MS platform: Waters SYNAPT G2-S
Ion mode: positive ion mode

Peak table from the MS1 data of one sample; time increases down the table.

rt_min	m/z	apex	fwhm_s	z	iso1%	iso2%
2.55	158.010	2.3e2	3	-	-	-
2.56	150.111	1.9e2	3	-	-	-
2.56	128.951	2.2e2	5	-	-	-
2.57	281.096	1.5e2	6	-	-	-
2.57	177.125	1.3e2	9	-	-	-
2.57	125.027	1.1e2	3	-	-	-
2.58	161.093	1.6e2	8	-	-	-
2.58	255.975	1.1e2	3	-	-	-
2.58	157.041	2.9e2	3	-	-	-
2.58	768.098	1.7e2	3	-	-	-
2.59	139.999	3.7e2	4	-	-	-
2.59	338.959	1.3e2	2	-	-	-
2.59	787.093	1.0e2	2	-	-	-
2.59	197.128	2.4e2	1	-	-	-
2.60	776.595	3.7e2	2	-	-	-
2.60	240.982	3.2e2	2	-	-	-
2.60	158.010	2.1e2	3	-	-	-
2.60	199.178	9.1e1	3	-	-	-
2.60	384.556	3.0e2	2	-	-	-
2.60	794.074	2.2e2	2	-	-	-
2.60	101.006	1.8e2	1	-	-	-
2.60	180.973	1.1e2	2	-	-	-
2.60	139.047	7.7e1	3	-	-	-
2.61	214.950	3.3e2	11	-	-	-
2.61	824.030	8.3e1	2	-	-	-
2.61	786.587	2.7e2	1	-	-	-
2.61	219.055	1.8e2	2	-	-	-
2.62	114.064	1.4e2	2	-	-	-
2.62	183.109	3.2e2	2	-	-	-
2.62	142.034	1.7e2	3	-	-	-
2.62	195.118	1.1e2	4	-	-	-
2.62	816.050	1.0e2	5	-	-	-
2.62	158.994	8.6e1	3	-	-	-
2.64	132.099	1.4e2	3	-	-	-
2.64	769.112	1.1e2	6	-	-	-
2.64	84.994	2.1e2	2	-	-	-
2.64	136.929	1.9e2	7	-	-	-
2.66	170.126	1.6e2	4	-	-	-
2.66	197.125	1.6e2	8	-	-	-
2.66	794.065	1.2e2	11	-	-	-
